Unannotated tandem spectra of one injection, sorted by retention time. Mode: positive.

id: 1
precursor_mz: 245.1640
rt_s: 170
mass	relative abundance
95.0491	131
100.0481	165
105.0693	131
107.0830	239
123.0803	119
125.0971	920
125.1324	125
126.0997	142
127.0750	125
135.0764	182
143.1100	153
149.0920	136
151.0758	125
151.1139	136
153.0910	205
155.1035	125
171.1008	1000
172.1051	375
175.0775	131
183.0978	290
185.0139	125
189.0898	267
189.1121	756
190.1138	165
196.1228	171
198.0459	142
203.0632	136
211.0966	136
211.1297	153
211.1640	125
227.0583	125
227.1277	597
228.1297	330
229.0007	131
229.1331	125
243.0999	125

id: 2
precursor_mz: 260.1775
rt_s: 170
mass	relative abundance
98.1087	250
105.0326	261
111.0435	217
119.0846	228
121.0343	217
121.1043	217
125.0954	424
133.0522	228
133.9172	228
137.0948	239
147.0463	250
157.0983	250
160.0570	630
163.0610	261
167.1047	228
172.0604	1000
175.1617	228
183.1392	239
188.0611	370
189.0617	261
189.1077	359
195.0551	348
197.1069	283
198.0772	261
199.0488	304
199.0797	239
207.0966	239
207.1378	424
208.1416	272
223.1418	228
225.1552	261
227.0942	293
227.1257	435
241.1348	239
245.1400	565
258.1456	261

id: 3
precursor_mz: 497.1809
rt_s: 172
mass	relative abundance
94.0419	28
95.0452	30
123.0069	28
125.0595	32
127.0369	34
135.0793	34
138.0289	34
140.0453	70
145.0999	30
153.0544	85
167.0711	49
181.0492	1000
182.0516	97
183.0535	40
184.0335	28
199.0604	163
200.0647	62
209.0592	30
211.0850	30
247.1301	50
252.1352	28
267.1584	80
271.0983	30
287.1055	28
297.1432	28
306.9630	31
320.0685	34
325.0915	204
326.0970	50
337.1034	65
343.1043	407
344.1092	68
347.1162	54
365.1296	50
481.1507	31
492.4124	41

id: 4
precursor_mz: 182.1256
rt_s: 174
mass	relative abundance
107.0704	97
113.0284	23
145.0186	20
149.0503	23
154.0747	48
163.1326	1000
164.1355	71

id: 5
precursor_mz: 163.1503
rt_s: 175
mass	relative abundance
89.0599	49
91.0506	37
92.0512	42
98.9791	40
101.0449	53
101.0959	417
102.0986	48
103.0573	40
105.0334	476
106.0360	62
106.0661	35
107.0409	42
107.0704	1000
108.0761	106
109.0912	49
115.0215	44
115.0726	38
119.0520	37
120.9752	35
123.0815	37
128.0538	38
130.0458	59
131.0532	40
133.0600	37
136.0817	38
138.0275	46
139.0314	46
142.0625	44
145.0194	64
145.1053	38
147.0487	42
147.0800	37
149.0760	53
151.0707	44
152.0596	37
160.0765	44

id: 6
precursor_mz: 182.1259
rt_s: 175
mass	relative abundance
101.0977	21
107.0704	130
154.0731	21
163.1330	1000
164.1359	108
167.1012	21
180.0732	24
180.1575	22

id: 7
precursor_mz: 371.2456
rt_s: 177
mass	relative abundance
91.0530	39
93.0708	23
105.0685	74
107.0465	23
107.0857	79
109.0631	38
109.1008	22
115.0525	41
117.0677	35
118.0779	25
119.0836	28
121.1025	89
122.0713	44
133.0638	26
133.1014	1000
134.1037	76
135.0805	76
136.0826	23
137.0963	362
138.0994	56
149.0590	22
149.1336	120
151.1074	20
163.1452	46
173.1314	40
175.1485	28
182.1128	26
183.1042	20
191.1431	764
192.1455	144
209.1546	324
210.1569	60
369.1844	23
369.2224	91

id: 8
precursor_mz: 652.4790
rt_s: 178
mass	relative abundance
91.0525	59
97.9650	71
107.0842	64
110.0569	61
131.0863	61
133.0842	122
146.0931	64
159.0995	61
161.0565	71
177.1156	97
181.0517	64
184.0740	59
187.0722	61
211.1342	61
221.1445	64
227.0793	79
239.1414	66
273.1540	109
307.1471	135
337.1044	1000
338.1081	282
353.2063	81
355.2082	69
365.1446	89
366.1464	69
369.0663	61
376.6600	76
388.2581	64
463.3055	74
484.1576	66
508.1721	61
555.1682	71
581.5916	66
610.3275	61
635.3839	127
636.3925	66

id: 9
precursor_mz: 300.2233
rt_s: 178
mass	relative abundance
95.0840	600
105.0713	357
108.9957	372
111.0782	572
124.0871	286
125.0946	329
131.0880	286
135.0816	286
144.0982	300
147.0849	314
155.1024	286
158.0938	543
177.0560	329
182.1048	286
186.0863	329
189.1008	343
191.0634	286
192.8898	300
193.1162	329
202.1039	471
206.0746	314
209.1139	286
226.0677	400
231.0935	300
233.0288	314
237.0553	329
240.2341	329
249.0403	300
249.0749	343
249.1878	300
254.2093	300
256.0766	314
264.1375	314
267.1620	471
282.1834	1000
291.0869	343

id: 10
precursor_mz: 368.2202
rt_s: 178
mass	relative abundance
99.0404	58
105.0000	68
120.0498	91
136.0467	86
137.0482	56
148.0500	337
149.0464	58
157.0946	71
169.0637	61
175.0748	106
176.0838	63
179.1109	63
191.1390	132
197.0678	66
201.1046	73
203.0858	66
207.0976	66
209.1502	129
213.0857	66
216.0650	71
217.2356	58
218.1280	337
219.1324	81
231.1207	58
236.1391	1000
237.1414	213
260.1331	61
265.1175	63
291.1148	58
316.0618	58
349.0932	61
350.2047	61
351.2063	66
366.1393	354
366.2018	73
368.2173	165

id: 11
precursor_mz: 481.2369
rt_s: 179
mass	relative abundance
122.0359	73
123.0448	40
137.0594	1000
138.0629	84
165.0691	37
166.0731	42
177.0693	34
194.0704	52
195.0779	52
205.0661	64
211.0755	49
222.0662	52
223.0728	68
224.0782	35
225.0893	35
233.0618	33
238.0573	43
253.0851	74
259.0934	45
263.0658	36
265.0856	112
269.0799	57
278.0918	33
281.0923	40
285.1107	298
297.1107	192
298.1157	94
309.1100	76
310.1057	34
315.1204	74
421.1617	217
422.1692	100
433.1636	80
445.1658	36
451.1751	47
464.1795	34

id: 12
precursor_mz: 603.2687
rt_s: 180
mass	relative abundance
101.0888	207
106.0415	216
110.9806	207
117.0560	207
123.0423	243
145.0496	243
145.0688	324
146.0666	351
149.0614	225
163.0762	423
192.0044	216
193.0775	261
197.0818	396
201.0042	405
205.0855	522
207.0661	216
229.0127	234
248.0737	225
265.1069	595
266.1081	378
291.1178	513
292.1231	225
330.1060	432
331.1127	1000
332.1154	216
365.1357	216
371.1508	270
401.0824	315
401.1595	306
458.1161	225
519.6782	541
528.6456	270
583.2297	216
600.1930	766
600.7001	675
601.1931	568

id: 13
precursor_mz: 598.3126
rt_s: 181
mass	relative abundance
145.0628	110
147.0848	95
151.0424	87
159.0779	171
167.0750	145
180.0849	139
181.0479	92
190.0651	211
191.0708	153
193.0885	127
194.0318	87
202.0654	116
205.0858	642
206.0910	116
217.0833	257
223.0899	90
235.0959	199
236.1011	150
265.1064	1000
275.0696	84
283.1526	101
310.0838	121
315.0866	110
316.0936	90
330.1045	194
330.1341	95
337.0957	95
343.1083	118
365.1350	110
383.1550	130
384.1570	90
401.1620	237
402.1558	150
419.1587	90
438.1550	98
463.1255	104

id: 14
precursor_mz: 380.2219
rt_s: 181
mass	relative abundance
95.0548	62
103.0553	60
120.0824	73
121.0593	120
125.0990	54
133.0994	57
149.0570	188
150.0657	451
151.0413	65
157.0821	62
160.9959	62
171.1046	57
172.1111	71
185.1109	62
189.0624	60
189.1092	109
200.0767	57
215.1133	73
217.0849	60
220.1521	54
223.1120	60
223.1328	65
227.0414	54
235.0605	76
246.1246	73
248.1387	1000
249.1388	103
252.0803	79
268.2114	57
269.0619	62
292.0993	79
297.0945	68
303.0583	57
325.2072	65
334.7124	65
359.1985	65

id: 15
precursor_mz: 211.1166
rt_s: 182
mass	relative abundance
99.0424	137
103.0755	137
105.0334	416
106.0395	137
115.0543	130
121.0638	323
123.0802	143
125.0926	143
126.0593	130
136.8784	149
137.0985	180
139.0502	130
139.1169	124
145.0305	193
147.0462	130
149.0594	1000
151.1139	242
152.1110	137
153.0914	168
157.1021	130
162.0319	124
163.1093	124
163.1397	130
167.0694	503
167.1029	143
175.1169	161
175.1485	137
177.0566	435
181.0861	255
182.0898	130
184.0874	174
191.0686	130
197.1236	130
200.0318	137
209.0813	155
209.1168	168

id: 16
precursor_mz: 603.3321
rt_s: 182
mass	relative abundance
181.0513	25
189.0432	26
191.0367	23
209.0481	170
227.0589	413
228.0635	23
245.0697	362
246.0754	32
263.0798	159
264.0840	37
365.1355	24
415.1640	1000
416.1654	199
417.1647	41
419.1508	25
433.1746	47

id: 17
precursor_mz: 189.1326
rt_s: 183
mass	relative abundance
94.0708	35
96.9973	32
97.1013	215
98.1048	26
101.0949	65
107.0858	172
108.0905	65
109.0973	26
111.0863	35
112.0809	26
113.0977	26
119.0868	28
125.0960	1000
126.0994	103
127.1084	41
133.0992	31
135.0790	84
136.0841	27
139.9848	57
143.1046	62
144.1082	22
149.1318	30
149.9658	49
150.0632	35
153.0902	74
154.0914	31
157.0523	26
167.9805	32
169.0534	26
171.1014	711
172.1056	82
176.0522	27
187.1154	28

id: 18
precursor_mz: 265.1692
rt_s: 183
mass	relative abundance
103.0513	136
105.0693	166
108.0657	136
111.0771	160
115.0536	160
116.0622	136
126.0705	130
128.9937	142
129.0635	142
130.0753	130
131.0795	130
133.0627	130
143.0857	130
145.0679	178
146.0763	130
147.0450	219
155.0579	160
157.1046	148
173.0614	770
175.1143	148
179.1100	142
187.0724	148
189.1255	450
190.0631	302
203.0679	207
205.0853	645
206.0917	136
207.1354	225
209.1162	1000
210.1174	225
217.0926	355
228.1591	148
229.1452	130
231.1031	142
235.1186	136
249.1463	337

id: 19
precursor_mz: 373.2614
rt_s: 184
mass	relative abundance
95.0856	41
107.0867	22
109.0627	20
109.1019	98
119.0870	86
123.0808	38
127.0351	24
133.1014	53
135.1165	234
137.0947	27
149.1317	21
151.1468	21
160.1329	21
175.1472	112
179.0686	42
193.1586	379
194.1611	49
211.1694	1000
212.1734	156

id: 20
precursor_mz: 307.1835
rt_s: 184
mass	relative abundance
122.1041	317
125.0924	350
133.0444	400
133.1064	400
137.0949	317
140.0649	367
142.0768	333
147.0512	400
151.0708	333
153.1280	333
156.0424	367
169.0535	367
193.1468	350
194.0929	350
197.0959	450
197.1182	383
198.0712	383
200.0763	400
215.0983	500
219.0534	417
225.0586	400
235.0668	433
247.0898	350
251.0841	400
251.2101	317
252.1595	317
266.0832	367
276.0898	367
289.1407	367
291.1388	350
305.1368	1000

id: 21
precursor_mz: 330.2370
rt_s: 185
mass	relative abundance
105.0328	337
105.0692	117
114.0597	77
119.0477	69
129.0660	71
137.0562	91
138.0439	69
141.0902	69
143.1023	69
149.0592	1000
150.0629	166
153.0689	71
154.1259	77
155.1059	469
159.0762	131
162.0648	77
165.0777	69
167.0703	71
176.1049	97
195.1152	80
196.0461	77
202.1124	74
203.0887	71
219.0893	69
231.1207	69
233.0977	69
254.1364	69
255.1059	83
259.1336	69
267.1608	69
285.0878	89
287.1253	103
295.1644	237
296.1755	94
313.1727	143
314.1754	103

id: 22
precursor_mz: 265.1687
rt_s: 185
mass	relative abundance
95.0840	291
102.0466	304
104.0568	278
108.9978	304
109.1016	253
115.0529	278
121.0649	253
127.0523	342
129.0705	342
130.0436	278
155.1098	266
155.9156	316
163.0026	329
169.0895	380
173.0551	278
173.1196	544
175.0392	418
179.1030	354
185.1302	291
190.0624	329
191.1056	291
204.8947	291
205.0815	582
208.1425	304
209.1172	1000
210.0867	278
215.0201	291
231.1468	354
246.1450	329
247.1051	266
248.9933	266
249.1139	405
249.1490	481
250.1507	506
259.0935	316
263.1229	443

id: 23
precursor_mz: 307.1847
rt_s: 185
mass	relative abundance
95.0510	420
102.0486	400
103.0351	480
105.0305	380
109.0621	380
109.0953	540
137.0576	500
139.0502	420
147.0752	500
148.9886	400
151.1049	380
153.0664	500
163.1270	400
164.9860	460
181.0653	480
187.0014	380
192.1201	420
193.1273	420
209.1110	460
215.0201	460
219.0650	440
229.1060	580
231.1328	400
234.9875	460
235.1338	420
245.1132	400
250.0737	520
275.9938	380
276.0532	500
282.1113	460
285.0643	380
289.1679	380
290.0269	400
291.1597	640
305.0120	380
305.1332	1000

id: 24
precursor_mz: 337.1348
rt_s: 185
mass	relative abundance
109.0642	352
145.0544	482
177.0918	352
182.1048	463
186.0809	370
188.0851	352
191.1431	389
209.0937	556
221.0440	426
222.1094	352
227.1152	352
235.0789	370
236.0676	352
238.0972	444
239.0307	426
250.0579	370
257.0161	389
258.0753	426
259.1048	444
268.0966	852
283.1943	444
290.0507	408
295.0973	556
299.1584	426
306.3712	537
311.1818	426
313.0645	370
317.1775	444
319.1454	482
321.1935	370
322.0449	352
335.1489	1000
335.1945	982

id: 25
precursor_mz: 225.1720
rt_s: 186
mass	relative abundance
95.0452	77
99.0469	154
107.0841	65
109.1002	101
119.0852	131
123.0792	128
127.0792	83
128.0575	65
131.0889	77
133.0512	65
134.0668	77
135.0801	113
137.0954	119
147.1226	74
149.1006	107
149.1415	74
150.1338	92
153.1279	71
161.0915	68
165.1265	65
165.9886	80
174.0819	71
183.1401	95
189.0188	68
189.1283	107
191.1012	113
191.1361	71
193.1162	77
195.1079	77
200.1611	83
207.0289	101
207.1381	1000
208.1409	178
209.1191	145
209.1534	68
223.1358	187

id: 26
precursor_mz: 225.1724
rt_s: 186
mass	relative abundance
93.0707	82
99.0502	70
109.1002	135
111.0455	111
119.0840	87
121.1010	99
124.0803	75
125.0633	65
127.0756	94
133.1011	92
135.0798	140
137.0939	176
143.9597	70
145.0982	94
149.0976	181
153.0874	97
153.1253	75
161.0977	85
163.1122	186
165.1265	147
167.1086	99
171.1207	72
181.1247	157
184.0711	118
189.1245	176
191.1060	159
191.1471	82
201.1157	70
205.1308	104
207.0323	126
207.1010	106
207.1380	1000
208.1394	145
209.1124	89
209.1528	101
223.1317	184

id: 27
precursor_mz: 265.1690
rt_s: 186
mass	relative abundance
99.0433	274
105.0738	383
112.9940	315
116.0652	342
117.0753	301
128.0605	288
137.0155	315
141.0500	329
149.0953	411
155.1084	274
167.1097	274
182.1315	329
183.0664	301
187.1073	301
189.1252	301
191.1045	288
197.0649	315
201.0283	301
205.1165	288
206.0944	342
207.1031	301
209.1204	452
215.0266	274
218.0622	329
219.0501	274
222.0737	288
222.1329	329
224.0662	370
226.0544	274
229.1417	849
231.1382	274
246.1059	274
249.1328	425
249.1531	1000
252.9301	329
263.1246	972

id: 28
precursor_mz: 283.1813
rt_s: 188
mass	relative abundance
105.0346	220
107.0525	248
109.0621	376
127.0546	202
137.1367	266
141.0690	193
144.9826	193
149.0614	202
153.0674	211
156.0572	202
163.0585	220
165.0678	321
165.0938	257
177.1619	193
181.0658	220
182.0721	321
193.0805	193
194.0789	193
208.0887	220
211.0764	193
221.0564	202
223.1286	193
225.0926	376
231.1449	211
245.1277	229
250.0988	193
250.1554	193
253.0851	1000
254.0949	321
257.1372	211
265.1822	321
267.0536	193
269.1371	193
273.1277	211
278.0720	202
281.1819	211

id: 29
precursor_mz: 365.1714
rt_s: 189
mass	relative abundance
102.0527	306
103.0513	214
109.0621	225
115.0556	214
119.0491	214
125.1057	286
130.0776	255
147.0415	255
149.0579	439
163.0737	235
165.0626	214
167.0764	235
176.1181	214
181.0579	327
194.1205	245
203.0660	245
207.1205	225
209.1311	214
209.1541	214
234.0619	245
248.1389	1000
249.1405	612
257.1181	235
258.1967	286
263.1207	225
264.7550	235
267.0991	327
285.1382	265
293.0993	265
299.1618	225
310.2076	235
312.1717	286
331.1537	337
345.1926	225
347.1716	235
363.1827	255

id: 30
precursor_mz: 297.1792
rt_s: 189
mass	relative abundance
97.0639	77
105.0705	274
106.0748	95
107.0483	481
113.0639	77
115.0524	116
127.1151	84
129.0569	84
133.0646	1000
134.0656	221
135.0805	225
137.0925	74
139.0713	91
144.0839	74
147.0632	77
149.0250	81
151.0717	95
153.0861	81
165.0826	91
165.1265	98
177.0936	144
178.9819	77
185.0992	84
191.1060	319
195.0412	84
195.1076	81
237.1655	84
247.2395	91
249.1376	77
250.0234	84
257.2497	126
263.1658	91
279.1315	151
282.1782	81
291.1250	102
295.1895	102

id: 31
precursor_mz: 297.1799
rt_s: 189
mass	relative abundance
79.8867	53
105.0694	152
107.0493	606
108.0527	53
115.0521	57
125.0945	51
131.0430	86
133.0654	1000
134.0658	165
135.0829	59
137.0961	66
141.0902	55
158.0970	53
164.1392	51
168.0569	55
177.0918	90
178.0919	53
181.0483	66
183.1041	51
183.1499	55
185.0911	57
191.1081	255
193.0637	77
193.1206	59
206.1202	53
208.1760	64
223.0704	57
239.1082	55
241.9999	59
257.2481	123
261.1200	53
274.0977	57
279.1450	55
281.2170	51
282.1804	312
295.1539	57

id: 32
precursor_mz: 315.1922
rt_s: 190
mass	relative abundance
103.0550	39
105.0334	159
105.0706	56
106.0360	22
107.0495	1000
108.0524	89
121.0646	63
129.0682	35
133.0650	695
134.0684	80
149.0599	781
150.0635	81
177.0930	74
191.1084	209
195.1038	21
237.0894	25
281.1803	22
297.1466	22
298.2086	50

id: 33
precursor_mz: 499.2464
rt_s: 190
mass	relative abundance
103.0573	164
107.0500	227
117.0710	164
121.0692	172
138.0602	172
139.0418	250
139.0783	164
174.0713	164
178.1078	180
179.0723	164
180.0740	164
181.0503	320
185.9724	188
197.1320	219
201.1411	172
210.0233	188
216.1030	180
224.1645	227
237.0277	172
257.0829	195
281.0770	172
291.0774	211
297.9319	180
299.1479	242
311.1747	172
337.1040	1000
338.1343	188
355.2230	188
370.0102	203
376.2200	195
415.6540	172
463.6648	188
490.3365	219
496.1830	180
496.6868	211
497.3039	250

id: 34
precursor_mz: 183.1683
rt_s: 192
mass	relative abundance
96.0188	41
98.0045	39
99.0445	45
101.1149	43
109.0674	52
109.1017	39
109.8610	58
110.0347	39
115.9381	43
119.0847	48
121.1000	39
123.0110	101
126.0661	45
138.0284	70
138.0977	43
140.8708	41
141.9584	48
145.0161	41
145.0809	64
147.0657	50
151.0709	50
153.0560	126
153.0936	56
154.0636	50
154.1187	39
155.1062	37
155.9729	41
156.1389	1000
157.1414	153
164.1343	39
167.1074	41
168.0726	64
170.0554	48
171.0690	97
181.0500	589
181.1136	41

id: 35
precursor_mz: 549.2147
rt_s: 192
mass	relative abundance
177.0466	38
183.0569	80
185.0790	38
193.1579	38
211.1141	54
233.0778	156
238.0974	38
249.1692	39
267.0474	41
269.1764	38
290.0577	38
297.0989	38
304.1725	39
325.0786	39
336.1803	41
337.1038	1000
338.0654	44
338.1098	292
341.1526	41
341.1893	41
359.9191	38
365.1385	49
366.1441	54
393.1037	51
405.1544	43
415.0912	41
421.1405	39
441.1320	46
446.1488	41
447.1768	43
448.1752	38
453.1556	38
504.6782	43
515.1161	49
537.1875	38
547.2382	51

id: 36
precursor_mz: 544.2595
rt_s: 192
mass	relative abundance
95.0472	31
98.8764	30
110.0354	65
111.0436	29
119.0890	31
125.0598	80
133.0871	38
138.1141	30
145.0426	29
153.0551	106
154.0635	56
181.0498	1000
182.0517	167
185.0793	136
186.0815	48
199.0606	195
200.0669	76
215.0173	29
227.1034	38
233.0760	81
267.0493	37
275.0934	40
283.0853	55
301.0840	29
315.1261	31
325.0922	78
327.0947	39
336.1290	28
337.1040	645
338.1050	66
343.1021	346
344.1082	65
429.1960	28
437.6729	30
438.1847	29
441.1667	29

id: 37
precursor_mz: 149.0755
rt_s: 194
mass	relative abundance
105.0334	1000
106.0368	117

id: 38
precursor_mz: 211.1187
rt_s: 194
mass	relative abundance
105.0335	399
106.0368	37
149.0599	1000
150.0627	107

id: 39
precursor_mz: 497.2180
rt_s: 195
mass	relative abundance
108.0214	37
109.0275	23
111.0475	32
123.0447	29
125.0606	65
139.0383	37
151.0396	1000
152.0414	115
153.0526	87
154.0623	74
169.0496	271
170.0533	37
185.0805	302
186.0849	93
209.0782	28
223.0526	22
233.0752	24
253.0711	33
275.0939	45
295.0810	216
296.0833	55
297.1426	22
313.0923	427
314.0932	32
337.1026	53
338.1114	60

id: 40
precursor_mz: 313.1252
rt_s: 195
mass	relative abundance
92.0569	77
99.0424	58
105.0344	734
108.0181	63
125.0589	58
126.1021	77
127.1083	66
142.0079	60
142.0743	60
149.0600	1000
150.0624	186
151.0403	189
152.0416	131
153.9531	68
173.1257	68
189.1280	60
204.1099	66
209.1138	99
214.1492	68
217.0773	60
219.1385	58
225.0942	68
230.0519	71
233.0985	63
247.0957	60
249.0559	74
249.0893	66
251.2035	60
262.0477	60
264.3248	58
277.1774	58
278.1845	66
279.0939	63
295.0785	148
296.0919	60
311.1831	82

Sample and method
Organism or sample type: Homo sapiens
Mass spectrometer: maXis
Study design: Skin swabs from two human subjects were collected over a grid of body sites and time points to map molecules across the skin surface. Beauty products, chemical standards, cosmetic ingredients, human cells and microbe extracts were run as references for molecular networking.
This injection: material: skin swab
Data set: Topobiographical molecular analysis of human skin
